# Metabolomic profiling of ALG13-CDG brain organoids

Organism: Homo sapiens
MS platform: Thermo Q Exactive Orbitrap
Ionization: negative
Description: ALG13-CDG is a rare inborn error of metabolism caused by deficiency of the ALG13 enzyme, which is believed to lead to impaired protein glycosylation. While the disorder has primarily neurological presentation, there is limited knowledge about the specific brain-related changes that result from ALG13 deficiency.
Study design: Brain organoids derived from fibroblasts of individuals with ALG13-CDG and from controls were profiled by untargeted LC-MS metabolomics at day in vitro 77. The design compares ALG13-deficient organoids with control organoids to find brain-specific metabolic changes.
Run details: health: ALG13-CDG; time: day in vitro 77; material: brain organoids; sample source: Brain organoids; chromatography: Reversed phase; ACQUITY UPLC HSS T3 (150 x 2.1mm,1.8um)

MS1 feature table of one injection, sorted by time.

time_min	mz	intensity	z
16.80	119.035	4.2e6	-
16.82	116.929	1.3e7	-
16.88	87.045	1.8e7	-
16.92	132.924	3.2e6	-
16.93	116.929	1.6e7	-
16.93	130.944	1.1e7	-
16.93	141.017	1.1e7	-
16.93	155.072	1.1e7	1
16.93	119.035	4.6e6	-
16.93	111.082	2.5e6	-
16.96	155.072	9.9e6	-
16.96	132.924	2.9e6	-
16.97	119.035	4.0e6	-
16.99	160.106	4.4e6	-
16.99	157.087	4.3e6	-
16.99	192.067	2.6e6	-
16.99	241.106	6.9e5	-
17.04	116.929	1.5e7	-
17.04	119.035	4.4e6	-
17.09	338.988	1.8e6	-
17.10	141.017	1.1e7	-
17.10	129.056	5.4e6	-
17.10	205.035	2.0e6	-
17.10	159.030	1.3e6	-
17.12	119.035	5.1e6	-
17.12	168.103	6.0e5	1
17.12	130.944	1.2e7	-
17.13	129.056	1.5e7	-
17.14	119.035	5.1e6	-
17.14	116.921	2.9e6	-
17.16	116.929	1.6e7	-
17.17	145.087	3.5e6	-
17.24	133.014	6.1e6	-
17.24	145.087	5.7e6	-
17.27	141.017	1.0e7	-
17.27	119.035	5.1e6	-
17.27	132.924	3.6e6	-
17.27	187.098	3.6e6	1
17.31	320.047	7.1e5	1
17.31	211.059	5.7e5	-
17.34	145.087	8.8e6	-
17.35	116.929	1.5e7	-
17.35	304.078	1.4e6	1
17.36	141.017	9.1e6	-
17.36	130.059	3.5e6	1
17.36	143.108	2.4e6	-
17.39	119.035	4.5e6	-
17.42	145.087	1.2e7	-
17.45	116.929	1.7e7	-
17.46	87.045	1.8e7	-
17.46	141.017	9.9e6	-
17.49	145.087	1.3e7	1
17.49	119.035	5.0e6	-
17.50	87.045	1.7e7	-
17.59	87.045	1.8e7	-
17.59	145.087	1.2e7	-
17.59	144.067	3.2e6	1
17.60	116.929	1.7e7	-
17.60	130.944	1.2e7	-
17.60	141.017	1.0e7	-
17.60	121.030	4.1e6	-
17.60	165.019	2.6e6	-
17.60	289.068	2.1e6	1
17.60	286.129	1.6e6	-
17.64	132.924	3.5e6	-
17.65	116.929	1.7e7	-
17.65	133.014	6.4e6	-
17.66	130.944	1.2e7	-
17.70	132.924	3.2e6	-
17.71	325.065	3.5e6	1
17.71	607.175	1.9e6	1
17.72	403.008	5.6e6	1
17.72	401.060	1.6e6	1
17.72	629.157	7.8e5	1
17.73	212.075	1.5e7	-
17.73	285.073	4.9e6	1
17.74	116.929	1.7e7	-
17.75	130.944	1.3e7	-
17.75	141.017	1.1e7	-
17.75	132.924	3.7e6	-
17.80	87.045	1.8e7	-
17.82	167.035	1.3e7	-
17.82	141.017	9.6e6	-
17.83	129.056	1.3e7	-
17.89	141.017	1.1e7	-
17.90	119.035	4.6e6	-
17.90	139.040	1.1e6	-
17.91	116.929	1.5e7	-
17.91	130.944	1.3e7	-
17.91	133.014	6.5e6	-
17.91	157.051	3.4e6	1
17.91	113.061	1.0e6	-
17.94	87.045	1.7e7	-
17.98	141.017	1.2e7	-
17.98	132.924	3.1e6	-
17.99	170.082	1.1e7	1
18.02	116.929	1.6e7	-
18.02	119.035	4.8e6	-
18.02	132.924	3.3e6	-
18.06	175.098	4.4e6	-
18.06	211.059	8.3e5	-
18.10	167.035	1.3e7	-
18.12	142.124	1.6e6	-
18.14	128.108	6.6e5	-
18.16	212.075	1.4e7	-
18.19	87.045	1.8e7	-
18.19	130.944	1.2e7	-
18.19	133.014	6.3e6	-
18.21	159.066	1.9e6	1
18.21	274.166	1.7e6	-
18.21	286.166	6.4e5	-
18.22	261.134	8.6e5	1
18.23	130.944	1.2e7	-
18.26	87.045	1.7e7	-
18.26	167.035	5.5e6	-
18.27	130.944	1.2e7	-
18.27	132.924	3.1e6	-
18.29	212.075	1.3e7	-
18.31	505.989	3.3e6	1
18.32	87.045	1.7e7	-
18.32	119.035	4.9e6	-
18.36	129.056	1.6e7	-
18.36	116.929	1.5e7	-
18.36	212.075	1.4e7	-
18.37	202.109	5.1e6	1
18.41	137.025	7.1e6	-
18.41	119.035	4.8e6	-
18.42	116.929	1.8e7	-
18.42	130.944	1.3e7	-
18.42	133.014	6.4e6	-
18.42	132.924	3.7e6	-
18.44	137.025	9.0e6	-
18.48	87.045	1.8e7	-
18.51	137.025	1.2e7	1
18.51	93.035	1.4e6	-
18.54	87.045	1.7e7	-
18.55	130.944	1.2e7	-
18.58	171.066	8.0e6	-
18.58	99.045	1.1e6	-
18.59	141.017	1.8e7	-
18.59	116.929	1.5e7	-
18.59	240.124	8.9e5	1
18.63	87.045	1.7e7	-
18.64	135.045	6.3e5	-
18.67	127.077	5.3e6	1
18.68	212.075	1.4e7	-
18.68	119.035	5.2e6	-
18.68	132.924	3.2e6	-
18.69	113.022	9.7e5	-
18.70	87.045	1.8e7	-
18.75	130.944	1.3e7	-
18.75	147.030	1.7e6	-
18.78	212.075	1.3e7	-
18.79	143.071	1.5e6	-
18.80	87.045	1.7e7	-
18.83	352.158	5.9e5	-
18.85	141.092	3.8e6	-
18.88	133.014	6.5e6	-
18.88	147.030	2.1e6	-
18.88	230.140	8.5e5	-
18.88	129.020	6.0e5	-
18.96	87.045	1.8e7	-
18.96	186.114	5.0e6	1
18.98	419.987	9.0e5	-
18.99	210.150	3.2e6	1
19.01	641.133	9.1e5	1
19.01	401.338	7.0e5	-
19.03	284.223	9.6e5	1
19.03	355.260	9.4e5	1
19.05	357.275	8.9e5	-
19.07	119.035	5.7e6	-
19.10	185.082	1.1e6	1
19.12	212.075	1.3e7	-
19.12	295.202	1.1e6	1
19.17	130.944	1.4e7	-
19.17	289.101	3.0e6	1
19.18	94.030	2.8e6	-
19.18	333.091	2.0e6	-
19.18	424.047	9.6e5	-
19.18	355.073	6.6e5	1
19.19	364.025	1.1e6	-
19.20	685.096	1.6e6	1
19.20	320.054	5.5e5	-
19.21	707.078	7.9e5	1
19.21	358.017	6.2e5	-
19.22	342.043	1.7e7	1
19.22	240.051	3.7e6	1
19.22	216.051	6.0e5	-
19.23	663.114	2.1e6	1
19.23	110.025	1.7e6	-
19.23	402.053	6.4e5	-
19.25	418.030	6.1e5	-
19.27	353.034	7.4e5	-
19.31	368.153	1.7e6	1
19.33	132.924	5.1e6	-
19.33	99.926	3.4e6	-
19.33	202.027	1.7e6	1
19.34	201.026	1.3e7	1
19.34	127.001	4.2e6	-
19.34	187.010	1.1e6	1
